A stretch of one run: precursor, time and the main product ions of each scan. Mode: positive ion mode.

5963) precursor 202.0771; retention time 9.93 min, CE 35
202.077 100
195.113 4
91.881 3
95.053 3
71.057 3
79.880 3
156.139 3

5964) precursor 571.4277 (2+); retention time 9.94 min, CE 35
147.357 100
173.459 99
830.434 82
386.367 79
147.348 75
367.544 66
1097.532 65
1080.343 64
192.967 63
182.250 63
229.178 63
240.149 60
133.085 59
223.900 59

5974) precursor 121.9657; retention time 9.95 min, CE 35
81.530 100
94.420 99
114.880 96
67.486 96
59.659 95
81.298 94
71.816 91
64.994 89

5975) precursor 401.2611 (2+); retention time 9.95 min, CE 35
147.360 100
147.351 95
173.459 84
754.352 63
147.342 62
147.369 59
443.164 58
253.751 57
703.365 54
532.305 53
364.832 51
147.333 51
304.127 48
159.757 45

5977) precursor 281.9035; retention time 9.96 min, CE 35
90.976 100
225.105 45
123.852 42
217.120 39
241.026 37

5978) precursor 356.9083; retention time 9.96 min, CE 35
90.976 100
220.934 91
288.921 27
79.008 17
232.202 16
123.131 15

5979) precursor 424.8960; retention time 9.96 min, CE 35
90.976 100
288.921 98
220.934 97
340.752 36
101.122 33
70.082 32
292.915 31
374.823 30
91.929 27

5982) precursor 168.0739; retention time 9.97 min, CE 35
84.959 100
120.981 48
117.283 48
148.690 47
117.278 47
69.230 43
63.971 41
103.746 41
165.749 41
147.733 39
106.786 38
86.711 38
102.337 38
86.494 38

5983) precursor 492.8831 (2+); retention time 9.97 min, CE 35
288.921 100
173.465 72
220.934 57
173.455 56
420.670 18
247.107 16
274.431 16
134.571 16
209.970 15
377.552 15
192.612 13
118.297 12
127.228 12
119.955 11

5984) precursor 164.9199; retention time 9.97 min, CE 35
76.955 100
130.029 98
77.925 95
100.872 95
88.104 92
106.027 91
92.917 85

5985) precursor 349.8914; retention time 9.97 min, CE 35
90.976 100
151.096 31
281.902 22
301.725 21
143.851 21
190.955 20
77.905 19
118.849 19

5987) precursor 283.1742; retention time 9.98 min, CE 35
80.947 100
276.792 45
266.206 40
57.977 37

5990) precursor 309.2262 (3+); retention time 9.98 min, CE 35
173.461 100
305.238 53
909.029 52
212.218 51
700.419 51
299.464 48
306.243 48
422.062 45
166.340 43
177.998 42
124.878 37
130.674 36
138.659 35
107.630 35

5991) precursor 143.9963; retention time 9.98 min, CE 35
98.096 100
98.079 86
113.101 81
72.080 76

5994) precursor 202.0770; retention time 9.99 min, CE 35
202.077 100
65.071 4
174.065 4
66.095 3

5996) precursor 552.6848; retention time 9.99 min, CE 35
89.059 100
313.186 42
448.086 36
78.020 31
115.845 30

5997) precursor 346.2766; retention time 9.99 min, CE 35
304.229 100
75.026 78
93.036 55
256.268 44
117.072 40
195.026 25
84.943 25
94.069 23

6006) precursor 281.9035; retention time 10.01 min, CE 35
90.976 100
222.028 62
134.096 60
67.049 52
64.003 48

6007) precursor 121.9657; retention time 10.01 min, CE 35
93.057 100
77.015 85
110.842 68

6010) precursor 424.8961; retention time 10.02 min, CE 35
90.976 100
220.934 84
288.921 61
421.715 25
115.979 24
163.925 23
211.969 21

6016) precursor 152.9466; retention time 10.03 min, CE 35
108.043 100
116.837 82
95.115 62
113.147 62
59.968 56

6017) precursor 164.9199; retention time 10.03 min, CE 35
147.361 100
147.370 90
147.351 69
147.342 61
164.920 54
64.536 50
137.339 50
147.332 49
94.094 49
96.400 49
147.388 48
72.582 47
107.308 47
63.393 42

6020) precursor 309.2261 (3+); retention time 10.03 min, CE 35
173.464 100
405.139 35
381.170 34
424.804 34
330.759 33
602.644 32
426.323 31
235.628 31
380.241 31
838.631 30
267.606 30
428.032 30
209.346 28
235.216 27

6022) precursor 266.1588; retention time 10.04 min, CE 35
266.159 100
104.107 21
175.966 10
70.940 9

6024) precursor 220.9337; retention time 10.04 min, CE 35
90.976 100
125.887 17
105.139 17
53.014 16
204.204 16
69.038 15
58.065 15
62.026 14
53.916 13
69.066 13

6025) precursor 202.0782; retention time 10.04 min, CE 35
202.077 100
126.082 4
102.091 4
124.928 4
184.930 4
192.052 3
83.993 3

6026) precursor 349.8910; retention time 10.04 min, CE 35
90.976 100
267.715 25
300.779 23
224.098 23
243.256 22
66.081 22
153.179 22
69.936 21
82.931 21
65.994 20

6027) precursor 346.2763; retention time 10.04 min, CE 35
304.229 100
93.036 86
117.072 81
75.026 74
205.795 42
242.229 37
80.947 37
99.951 34
225.859 34
90.962 33
97.064 32
243.278 32
192.048 31
161.968 30

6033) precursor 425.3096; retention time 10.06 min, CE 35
90.976 100
220.934 68
288.920 56
284.787 26
198.878 24
88.102 24

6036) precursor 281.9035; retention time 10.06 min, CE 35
90.976 100
266.142 52
115.986 47
201.182 46
275.228 43
79.892 39
96.055 36

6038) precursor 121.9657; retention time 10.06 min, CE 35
93.057 100
94.065 74
53.012 59
87.049 53

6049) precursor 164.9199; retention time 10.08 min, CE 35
70.507 100
150.151 93
62.982 89
154.766 82
108.694 79
52.188 77
54.205 73
64.737 72

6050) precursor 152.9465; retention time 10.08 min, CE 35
147.362 100
147.352 98
147.370 97
102.450 75
63.847 66
131.182 64
147.343 63
147.380 63
126.817 58
147.775 57
89.099 56
64.814 55
112.975 52

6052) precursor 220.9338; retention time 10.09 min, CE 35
90.976 100
173.457 53
210.431 20
61.324 18
156.626 18
66.947 18
142.112 18
92.428 18
82.779 17
152.430 17
59.096 17

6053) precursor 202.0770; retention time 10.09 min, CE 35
202.077 100
55.906 4
195.838 4
89.950 4
62.000 4
73.024 4

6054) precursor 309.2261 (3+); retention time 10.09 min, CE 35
173.465 100
173.457 82
567.748 46
522.414 45
291.193 43
366.520 42
315.528 42
643.982 42
231.895 41
167.031 36
134.692 33
165.232 31
144.696 31
131.467 29

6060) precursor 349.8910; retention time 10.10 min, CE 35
90.976 100
89.059 34
280.320 26
104.042 25
70.052 22
126.040 20
104.038 19

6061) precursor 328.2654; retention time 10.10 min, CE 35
98.984 100
93.036 46
75.026 44
89.059 34
172.911 24
202.874 23
209.130 21
60.997 21

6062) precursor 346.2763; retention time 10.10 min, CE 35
93.036 100
304.229 89
117.072 64
75.026 62
141.927 33
219.184 31
169.207 30
171.130 29
193.868 29
65.057 26

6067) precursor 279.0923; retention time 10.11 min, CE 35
118.067 100
101.002 92
204.758 88
81.112 88

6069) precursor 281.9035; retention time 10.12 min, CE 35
173.459 100
90.976 47
59.536 43
73.717 42
56.697 37
71.429 37
59.525 37
73.319 37
143.637 36
272.477 35
99.885 35
90.378 34
68.463 32
88.809 30

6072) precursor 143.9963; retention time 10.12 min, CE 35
131.010 100
70.964 90
93.068 83
63.946 80

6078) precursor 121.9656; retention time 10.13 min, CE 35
65.057 100
82.881 95
75.943 87
66.032 86

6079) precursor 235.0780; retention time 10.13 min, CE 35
235.078 100
86.096 100
120.022 49
137.968 45
68.889 45

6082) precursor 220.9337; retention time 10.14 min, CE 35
90.976 100
173.465 65
173.456 58
173.449 22
54.156 20
101.668 19
68.421 19
166.476 19
174.890 18
109.785 18
202.704 18
89.822 18
61.430 18
114.585 17

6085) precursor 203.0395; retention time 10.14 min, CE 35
203.039 100
62.981 29
120.003 16
185.029 15
89.965 8
88.003 7
72.023 7
88.902 7

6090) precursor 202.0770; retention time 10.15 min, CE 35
202.077 100
73.042 4
86.104 4
66.910 3

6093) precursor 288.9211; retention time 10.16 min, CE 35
90.976 100
171.137 93
57.070 43
220.934 38

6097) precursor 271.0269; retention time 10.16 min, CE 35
203.039 100
120.002 15
101.105 11
72.086 11
79.875 10

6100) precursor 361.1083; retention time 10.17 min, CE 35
203.039 100
120.003 8
133.996 5
310.176 4
138.100 4
140.126 4
163.903 4
321.234 4
314.774 4
113.984 4
144.161 4

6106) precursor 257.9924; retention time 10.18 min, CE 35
95.060 100
97.075 75
96.068 57
257.992 37
211.987 27
232.013 25

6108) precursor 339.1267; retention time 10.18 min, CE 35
203.039 100
181.057 67
173.456 17
173.465 10
310.388 5
232.449 5
265.264 4
240.990 4
176.826 4

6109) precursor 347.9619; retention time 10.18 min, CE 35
233.968 100
237.165 44
104.930 43
329.828 42
289.029 41
216.059 40
234.978 40
68.032 38
162.903 38
221.067 37
105.104 36
71.005 36
148.073 35

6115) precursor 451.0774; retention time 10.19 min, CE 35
203.039 100
383.091 17
122.889 9
249.807 9
245.041 9
69.952 8
71.940 8
235.218 8
239.783 8
151.196 8
246.951 7

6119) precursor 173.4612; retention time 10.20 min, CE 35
173.460 100
73.720 26
107.164 25
70.562 24
54.874 23
80.634 23
72.581 22
99.217 21
53.136 20
107.476 20

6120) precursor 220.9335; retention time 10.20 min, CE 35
173.465 100
90.976 84
173.456 70
84.511 31
64.810 31
53.247 29
189.205 29
90.398 27
115.418 27
68.680 27
98.710 26

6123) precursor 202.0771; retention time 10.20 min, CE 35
202.077 100
77.050 4
68.906 3
82.940 3
92.899 3
59.923 3
67.065 3

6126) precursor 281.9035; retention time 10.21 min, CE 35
90.976 100
229.124 73
184.239 68
211.239 59
86.083 55

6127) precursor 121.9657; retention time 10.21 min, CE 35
93.057 100
55.206 72
101.518 62
71.371 62
92.679 58
119.240 51

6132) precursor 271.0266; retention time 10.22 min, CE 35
203.039 100
97.075 17
254.112 16
221.901 11
123.899 10

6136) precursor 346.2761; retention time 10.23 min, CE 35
304.229 100
93.036 98
75.026 70
117.073 38
68.059 27
304.729 26

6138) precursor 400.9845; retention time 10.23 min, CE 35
203.039 100
89.059 65
305.003 43
77.106 35
135.128 35
307.846 34
202.005 34
126.139 32
313.144 31

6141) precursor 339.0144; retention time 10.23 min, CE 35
203.039 100
150.123 12
76.948 12
242.729 11
73.030 10
149.836 10
72.927 10
161.096 10

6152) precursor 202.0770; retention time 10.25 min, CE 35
202.077 100
173.456 7
173.465 6
70.373 4
60.478 4
79.680 3
79.992 3
114.522 3
70.716 3
68.968 3
111.634 3
56.373 3
117.748 3

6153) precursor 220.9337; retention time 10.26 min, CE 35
90.976 100
95.110 47
177.134 41
118.931 37
58.029 37

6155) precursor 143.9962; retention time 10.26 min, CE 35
51.763 100
98.279 99
86.834 97
126.709 97
66.858 90
105.167 90
52.573 86
70.065 86
122.807 85

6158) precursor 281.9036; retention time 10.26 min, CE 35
90.976 100
197.819 40
137.013 39
87.043 36
147.032 35
123.949 34
78.054 32

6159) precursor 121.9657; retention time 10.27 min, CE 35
93.057 100
110.117 58
56.025 55

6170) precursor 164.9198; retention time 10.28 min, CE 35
135.856 100
107.038 99
120.109 96
53.072 90

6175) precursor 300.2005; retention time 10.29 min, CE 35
164.920 100
164.929 42
60.962 38
204.988 35
154.002 34
273.790 33
294.186 33
258.296 32

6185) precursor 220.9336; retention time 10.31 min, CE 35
90.976 100
58.085 24
142.181 19
108.865 19
78.108 19
129.861 18

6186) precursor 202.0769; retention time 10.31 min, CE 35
202.077 100
142.846 3
171.882 3
116.893 3
104.957 3

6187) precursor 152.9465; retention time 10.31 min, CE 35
147.358 100
147.375 80
147.349 69
147.367 57
147.341 50
147.383 46
108.044 42
97.978 39
74.119 36
93.720 35
147.400 34
70.661 33
53.391 32
55.144 32

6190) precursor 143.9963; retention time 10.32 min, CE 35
98.096 100
89.933 82
100.994 78
104.979 77
78.981 68

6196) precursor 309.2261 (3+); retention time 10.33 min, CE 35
173.457 100
173.466 39
536.990 31
699.594 30
257.875 29
857.199 26
179.652 24
209.566 23
99.325 23
173.920 21
133.914 17
106.834 17
106.863 17
105.380 16

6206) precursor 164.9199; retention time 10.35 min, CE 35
133.529 100
50.876 98
71.191 98
62.981 94
156.564 93
93.578 91
58.888 88
76.014 86
148.316 86
54.334 84
56.617 84
85.533 83
53.759 79
72.761 78

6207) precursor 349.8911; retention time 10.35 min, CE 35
90.976 100
267.055 23
137.822 22
300.035 22
80.024 21
74.913 21
261.712 21
97.030 21

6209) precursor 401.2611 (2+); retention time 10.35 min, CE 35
173.457 100
173.465 99
147.342 87
147.361 82
147.352 77
644.558 76
470.517 71
133.085 69
237.656 62
147.371 59
800.445 58
147.381 57
225.319 55
697.047 54

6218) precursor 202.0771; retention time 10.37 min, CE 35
202.077 100
97.084 4
158.797 3
94.102 3
58.065 3
148.903 3
155.149 3

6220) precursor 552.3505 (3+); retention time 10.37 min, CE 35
173.461 100
147.354 86
147.372 80
147.362 73
147.380 50
535.455 48
743.104 46
1222.645 45
630.277 45
613.487 45
554.997 43
430.050 40
192.010 40
194.574 37

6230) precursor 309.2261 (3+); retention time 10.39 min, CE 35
173.459 100
684.614 80
291.810 73
567.611 69
235.998 67
341.707 65
321.265 62
224.996 56
265.238 54
271.850 53
165.678 51
133.146 47
134.407 47
148.384 46

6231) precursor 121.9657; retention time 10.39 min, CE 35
94.065 100
62.929 80

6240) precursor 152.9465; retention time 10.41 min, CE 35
76.492 100
111.352 88
91.995 81
54.736 80
65.143 76
66.428 76
72.736 75
52.795 72
64.169 71
72.535 70

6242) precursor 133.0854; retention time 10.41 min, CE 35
72.080 100
81.888 15
124.043 12
57.934 12

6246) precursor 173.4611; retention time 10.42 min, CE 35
151.007 100
130.879 96
118.022 88
162.134 85
79.028 77
79.976 76

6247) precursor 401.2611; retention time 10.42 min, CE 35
89.059 100
357.314 75
259.859 69
120.032 60
69.035 58
196.225 58
163.034 51

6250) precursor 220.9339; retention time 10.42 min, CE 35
90.976 100
91.095 19
216.081 19
187.007 18

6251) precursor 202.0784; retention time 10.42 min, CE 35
202.077 100
137.071 3
81.028 3
62.989 3

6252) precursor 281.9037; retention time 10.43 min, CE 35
90.976 100
140.962 62
209.048 58
87.043 56
256.929 56
265.315 48

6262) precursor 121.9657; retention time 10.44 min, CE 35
94.065 100
77.988 74
68.911 72
80.108 65

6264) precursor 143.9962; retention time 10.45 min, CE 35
98.096 100
119.072 71
116.972 69
121.880 55

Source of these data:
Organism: Homo sapiens
MS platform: Obitrap ID-X Tribrid
Decomposition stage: Skeletonised
Clinical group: deceased body donor
Time: 219 days post-mortem
Material: tibial bone
Method: HILIC, positive ESI, metabolomics
Data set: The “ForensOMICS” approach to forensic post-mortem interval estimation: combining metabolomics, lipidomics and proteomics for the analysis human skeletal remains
